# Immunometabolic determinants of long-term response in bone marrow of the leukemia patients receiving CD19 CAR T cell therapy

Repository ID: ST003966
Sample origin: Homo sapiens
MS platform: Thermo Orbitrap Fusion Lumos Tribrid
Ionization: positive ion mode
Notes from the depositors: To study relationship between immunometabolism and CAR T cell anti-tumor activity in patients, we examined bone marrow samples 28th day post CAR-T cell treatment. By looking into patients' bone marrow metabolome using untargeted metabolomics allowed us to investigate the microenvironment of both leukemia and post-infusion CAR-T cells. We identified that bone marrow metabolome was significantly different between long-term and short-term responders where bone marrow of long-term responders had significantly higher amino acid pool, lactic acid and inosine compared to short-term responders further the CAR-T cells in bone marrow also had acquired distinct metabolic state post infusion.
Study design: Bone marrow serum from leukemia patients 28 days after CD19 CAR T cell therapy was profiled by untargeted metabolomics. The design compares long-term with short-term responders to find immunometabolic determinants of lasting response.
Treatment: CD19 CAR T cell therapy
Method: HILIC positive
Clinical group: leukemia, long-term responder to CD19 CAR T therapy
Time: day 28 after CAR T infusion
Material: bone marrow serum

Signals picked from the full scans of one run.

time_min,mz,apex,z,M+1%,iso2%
1.29,646.455,2.6e5,-,-,-
1.29,271.014,2.6e5,-,-,-
1.29,230.140,1.9e5,-,-,-
1.30,581.239,1.4e6,1,49,21
1.30,460.204,6.8e5,1,35,-
1.30,295.108,5.1e5,-,-,-
1.30,354.337,2.3e5,-,-,-
1.30,128.071,2.3e5,-,-,-
1.30,255.232,2.1e5,-,-,-
1.30,319.284,1.8e5,-,-,-
1.31,342.249,8.7e5,-,-,-
1.31,537.881,3.7e5,-,-,-
1.31,546.384,3.2e5,-,-,-
1.31,301.118,2.3e5,-,-,-
1.31,287.110,2.3e5,-,-,-
1.31,242.175,2.2e5,-,-,-
1.32,444.317,9.5e5,-,-,-
1.32,325.222,5.6e5,-,-,-
1.32,594.508,3.0e5,-,-,-
1.32,140.107,2.0e5,-,-,-
1.32,128.096,1.9e5,-,-,-
1.32,276.196,1.8e5,-,-,-
1.33,592.493,6.3e5,-,-,-
1.33,346.222,4.3e5,-,-,-
1.33,235.242,3.1e5,-,-,-
1.33,537.379,2.9e5,-,-,-
1.33,217.105,2.8e5,-,-,-
1.33,486.345,2.7e5,-,-,-
1.33,128.098,2.5e5,-,-,-
1.34,80.049,9.2e5,-,-,-
1.34,313.274,7.3e5,-,-,-
1.34,123.100,7.2e5,-,-,-
1.34,153.127,4.8e5,-,-,-
1.34,171.138,4.1e5,-,-,-
1.34,533.456,4.0e5,-,-,-
1.34,156.068,2.5e5,-,-,-
1.34,146.980,2.5e5,-,-,-
1.34,545.492,2.3e5,-,-,-
1.34,245.226,1.8e6,1,21,-
1.34,561.487,1.2e6,1,40,-
1.34,557.456,1.1e6,-,-,-
1.34,261.221,8.0e5,-,-,-
1.34,558.473,7.2e5,-,-,-
1.34,119.086,6.3e5,-,-,-
1.34,536.431,5.0e5,-,-,-
1.34,421.368,4.9e5,-,-,-
1.34,193.159,4.7e5,-,-,-
1.34,529.425,4.6e5,-,-,-
1.34,417.337,4.5e5,-,-,-
1.34,362.157,3.9e5,-,-,-
1.34,617.475,3.7e5,-,-,-
1.34,457.368,3.6e5,-,-,-
1.34,293.248,3.3e5,-,-,-
1.34,243.183,2.8e5,-,-,-
1.34,104.992,2.6e5,-,-,-
1.34,379.175,2.4e5,-,-,-
1.34,167.107,2.3e5,-,-,-
1.35,433.368,1.5e6,1,45,-
1.35,81.070,1.3e6,-,-,-
1.35,109.101,1.3e6,-,-,-
1.35,415.357,1.1e6,1,40,-
1.35,610.504,1.1e6,-,-,-
1.35,105.070,9.6e5,-,-,-
1.35,189.164,9.3e5,-,-,-
1.35,431.352,8.6e5,-,-,-
1.35,547.436,8.1e5,-,-,-
1.35,161.132,7.2e5,-,-,-
1.35,209.154,7.1e5,-,-,-
1.35,488.343,6.8e5,-,-,-
1.35,107.086,6.6e5,-,-,-
1.35,121.101,6.5e5,-,-,-
1.35,484.400,5.7e5,-,-,-
1.35,392.361,5.7e5,-,-,-
1.35,563.429,5.1e5,-,-,-
1.35,291.232,5.0e5,-,-,-
1.35,151.112,5.0e5,-,-,-
1.35,123.117,5.0e5,-,-,-
1.35,455.373,4.8e5,-,-,-
1.35,463.378,4.7e5,-,-,-
1.35,538.446,4.6e5,-,-,-
1.35,106.065,4.4e5,-,-,-
1.35,510.415,4.4e5,-,-,-
1.35,253.216,4.3e5,-,-,-
1.35,135.117,4.2e5,-,-,-
1.35,619.491,4.0e5,-,-,-
1.35,149.132,3.7e5,-,-,-
1.35,175.148,3.7e5,-,-,-
1.35,314.217,3.4e5,-,-,-
1.35,590.411,3.4e5,-,-,-
1.35,218.154,3.0e5,-,-,-
1.35,173.132,3.0e5,-,-,-
1.35,97.101,2.6e5,-,-,-
1.35,305.248,2.5e5,-,-,-
1.35,199.144,2.4e5,-,-,-
1.36,225.185,1.9e6,-,-,-
1.36,207.174,1.8e6,-,-,-
1.36,91.054,1.7e6,-,-,-
1.36,597.508,1.7e6,1,51,-
1.36,449.362,1.5e6,1,30,-
1.36,315.253,1.5e6,-,-,-
